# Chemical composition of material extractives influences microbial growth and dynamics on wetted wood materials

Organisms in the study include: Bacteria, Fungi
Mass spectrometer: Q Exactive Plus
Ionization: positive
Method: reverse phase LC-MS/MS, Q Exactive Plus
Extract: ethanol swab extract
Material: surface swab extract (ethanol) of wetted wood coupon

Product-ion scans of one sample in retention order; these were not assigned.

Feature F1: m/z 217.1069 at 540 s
strong (>30%): 111.044 155.070 173.081 217.106
medium (5-30%): 69.070 83.049 101.060 156.074 174.084 199.096

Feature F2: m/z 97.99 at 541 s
strong (>30%): 56.049 56.965 72.937 77.999 81.070
medium (5-30%): 71.049 87.004 90.947

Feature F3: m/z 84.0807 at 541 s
strong (>30%): 55.054 84.081
medium (5-30%): 60.082 74.053

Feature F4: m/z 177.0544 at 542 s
strong (>30%): 149.023
medium (5-30%): 96.961 114.972 117.935 128.951 150.027
weak (<5%): 55.935 113.964 118.032 135.945

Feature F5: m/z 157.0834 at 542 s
strong (>30%): 115.964 157.084
medium (5-30%): 56.965 69.070 74.937 78.997 93.070 97.065 106.992 113.963

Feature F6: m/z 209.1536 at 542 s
strong (>30%): 84.960
medium (5-30%): 59.049 125.986 193.049
weak (<5%): 81.070 101.060 116.004 149.059 156.087 186.965

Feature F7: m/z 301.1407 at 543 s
strong (>30%): 78.028 80.095 209.117 213.088 237.132 245.080 278.998 286.046

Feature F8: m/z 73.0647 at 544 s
strong (>30%): 73.065
medium (5-30%): 53.414 55.695

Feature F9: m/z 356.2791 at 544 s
strong (>30%): 161.096 177.091 249.184
medium (5-30%): 118.077 162.100 176.119 250.188
weak (<5%): 159.081 160.125 175.112

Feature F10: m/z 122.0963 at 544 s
strong (>30%): 56.965 61.007 70.013 79.018
medium (5-30%): 77.020 122.096
weak (<5%): 70.980 86.026

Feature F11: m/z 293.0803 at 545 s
strong (>30%): 157.049 293.080
medium (5-30%): 115.039 129.018
weak (<5%): 84.017 191.022 199.992 251.006

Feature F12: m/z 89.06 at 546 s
strong (>30%): 61.029 70.065 72.044 72.081
medium (5-30%): 89.060

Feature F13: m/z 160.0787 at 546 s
strong (>30%): 75.026 84.960 92.052 118.032 133.065
medium (5-30%): 74.042 101.060 113.964 119.957 136.043

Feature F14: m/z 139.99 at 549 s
strong (>30%): 56.965 95.086 98.961 116.972 126.973
medium (5-30%): 57.935 81.070 93.070 98.984 108.961

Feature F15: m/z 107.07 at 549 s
strong (>30%): 79.054 91.054
medium (5-30%): 59.044 80.049 93.057 105.070

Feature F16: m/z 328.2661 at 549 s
strong (>30%): 75.026 98.984
medium (5-30%): 157.084 304.228
weak (<5%): 117.073 136.994 243.753 275.979 286.220

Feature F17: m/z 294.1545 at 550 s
strong (>30%): 157.049
medium (5-30%): 115.039 129.018
weak (<5%): 105.018 126.148 133.050 139.003 158.053 171.138 185.044

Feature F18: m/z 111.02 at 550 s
strong (>30%): 56.965 61.007 70.012 72.937 78.999 79.018 88.004
medium (5-30%): 77.999 87.004 89.002

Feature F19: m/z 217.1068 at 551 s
strong (>30%): 111.044 155.070 173.081 217.106
medium (5-30%): 69.070 83.049 101.059 156.074 174.084 199.096

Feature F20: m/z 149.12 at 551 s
strong (>30%): 59.049 73.065
medium (5-30%): 65.038 87.028 96.033 104.008 105.033 105.039 121.028 132.004

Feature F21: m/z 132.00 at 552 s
strong (>30%): 78.999 88.004 115.964 117.959
medium (5-30%): 72.937 73.065 75.026 79.996 89.002 113.963

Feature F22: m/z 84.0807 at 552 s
strong (>30%): 84.081
medium (5-30%): 55.054 60.046 67.016 69.069 80.116

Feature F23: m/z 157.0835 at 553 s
strong (>30%): 115.964 157.083
medium (5-30%): 56.965 69.070 74.937 93.070 97.065 106.992 121.101 139.111

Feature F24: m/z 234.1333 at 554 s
strong (>30%): 155.070 173.081 217.107
medium (5-30%): 101.060 111.044 189.021 199.096 218.111
weak (<5%): 83.049 100.112

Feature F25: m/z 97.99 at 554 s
strong (>30%): 56.050 56.965 72.937 77.999 81.070
medium (5-30%): 71.049 71.940 73.068 79.054 90.947

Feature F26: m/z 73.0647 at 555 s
strong (>30%): 73.065
medium (5-30%): 56.865 63.747 71.238

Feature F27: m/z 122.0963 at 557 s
strong (>30%): 56.965 61.007 70.013 79.018
medium (5-30%): 77.020 122.096
weak (<5%): 86.026 88.023 95.049

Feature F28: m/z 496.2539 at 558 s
strong (>30%): 107.049 187.111
medium (5-30%): 133.065 147.080 161.096 281.153
weak (<5%): 108.052 121.065

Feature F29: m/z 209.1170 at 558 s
strong (>30%): 84.960
medium (5-30%): 59.049 125.986
weak (<5%): 73.065 209.117

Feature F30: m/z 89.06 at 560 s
strong (>30%): 70.065 72.044 72.081
medium (5-30%): 61.028 89.059

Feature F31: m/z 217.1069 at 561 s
strong (>30%): 111.044 155.070 173.081 217.106
medium (5-30%): 69.070 83.049 101.060 156.015 165.020 174.025

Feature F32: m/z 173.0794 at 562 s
strong (>30%): 132.003 173.079
medium (5-30%): 67.054 89.940 104.009 109.101 122.019 130.966 150.014 155.070

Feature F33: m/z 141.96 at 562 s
strong (>30%): 61.007 70.012 79.018
medium (5-30%): 56.965 60.045 77.020 95.085 100.957 102.013
weak (<5%): 55.054

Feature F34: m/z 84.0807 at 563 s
strong (>30%): 84.081
medium (5-30%): 55.055 72.097 80.088

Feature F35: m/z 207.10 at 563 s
strong (>30%): 84.960 176.083 207.101
medium (5-30%): 73.065 125.986 175.075 177.088 192.078
weak (<5%): 151.076 161.060

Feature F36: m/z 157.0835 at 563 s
strong (>30%): 115.964 157.083
medium (5-30%): 56.965 69.070 74.938 93.070 97.065 106.992
weak (<5%): 95.085 97.991

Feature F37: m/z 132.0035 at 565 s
strong (>30%): 78.999 88.004 115.964 117.959
medium (5-30%): 72.937 73.065 79.997 89.002 98.961 113.963

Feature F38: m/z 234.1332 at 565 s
strong (>30%): 155.070 173.081 217.107
medium (5-30%): 83.049 100.112 101.060 111.044 199.096 215.127 218.110

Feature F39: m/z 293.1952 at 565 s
strong (>30%): 157.049
medium (5-30%): 101.060 115.039 129.018 215.128
weak (<5%): 60.003 64.068 133.049 219.743

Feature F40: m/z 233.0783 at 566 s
strong (>30%): 155.070 173.081 215.128 217.107
medium (5-30%): 111.044 233.079
weak (<5%): 83.049 101.060 105.962 199.096

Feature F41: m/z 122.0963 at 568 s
strong (>30%): 56.965 61.007 70.013 79.018
medium (5-30%): 77.020 86.026 122.096
weak (<5%): 70.980 81.070 88.023

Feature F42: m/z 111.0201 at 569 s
strong (>30%): 56.965 61.007 70.013 72.937 77.999 78.999 79.018 87.004 88.004
medium (5-30%): 89.002

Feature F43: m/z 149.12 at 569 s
strong (>30%): 59.049 73.065 105.033
medium (5-30%): 87.028 96.033 105.039 121.028 132.004
weak (<5%): 74.068 145.017

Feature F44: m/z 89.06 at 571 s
strong (>30%): 70.065 72.044 72.081

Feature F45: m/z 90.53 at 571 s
strong (>30%): 56.965 65.038 72.081
medium (5-30%): 61.007 87.967

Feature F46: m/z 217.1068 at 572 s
strong (>30%): 111.044 155.070 173.081 217.106
medium (5-30%): 55.054 69.070 83.049 101.059 156.073 199.097

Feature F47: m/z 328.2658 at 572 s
strong (>30%): 75.026 98.984
medium (5-30%): 133.065 137.060 286.222
weak (<5%): 52.911 55.022 117.073 225.844 306.017

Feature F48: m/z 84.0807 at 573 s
strong (>30%): 56.050 73.036 80.095 84.081

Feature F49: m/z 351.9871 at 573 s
strong (>30%): 206.057
medium (5-30%): 178.062 191.034 207.063
weak (<5%): 95.085

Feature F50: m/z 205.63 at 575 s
strong (>30%): 141.020 149.023 150.025 178.062 191.034
medium (5-30%): 132.015 153.030 159.031 162.035 163.039

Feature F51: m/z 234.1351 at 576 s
strong (>30%): 155.070 173.081 217.107
medium (5-30%): 100.112 111.044 199.097 218.111
weak (<5%): 83.049 101.059 174.085

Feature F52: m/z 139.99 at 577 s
strong (>30%): 56.965 95.085 98.961 116.972
medium (5-30%): 57.935 81.070 98.984 108.961 126.968 139.987

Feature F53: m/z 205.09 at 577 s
strong (>30%): 132.015 141.020 149.023 150.025 178.062 191.034
medium (5-30%): 144.024 153.030 159.031 162.035

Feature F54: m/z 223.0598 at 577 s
strong (>30%): 149.023 207.065 223.060
medium (5-30%): 113.964 141.958 177.054 190.026 208.036
weak (<5%): 97.969 150.026

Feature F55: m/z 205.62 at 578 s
strong (>30%): 132.015 141.020 149.023 150.025 178.062 191.034
medium (5-30%): 153.030 159.031 162.035 163.039

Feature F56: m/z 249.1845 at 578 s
strong (>30%): 161.096 207.065 208.068
medium (5-30%): 118.078
weak (<5%): 151.075 160.124 162.099 176.119 179.070 209.070

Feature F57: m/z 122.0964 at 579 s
strong (>30%): 56.965 61.007 70.013 79.018
medium (5-30%): 77.020 122.096
weak (<5%): 81.070 86.026 88.023 95.049

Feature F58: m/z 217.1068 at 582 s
strong (>30%): 111.044 155.070 173.081 217.106
medium (5-30%): 69.070 83.049 101.060 156.073 199.096
weak (<5%): 174.084

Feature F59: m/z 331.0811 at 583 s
strong (>30%): 91.054 98.984 149.023 209.118
medium (5-30%): 149.060 200.022 207.066 271.059 274.269 331.082

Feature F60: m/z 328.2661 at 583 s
strong (>30%): 75.026 98.984 211.076
medium (5-30%): 250.845 253.086
weak (<5%): 60.085 93.036 117.073 226.083
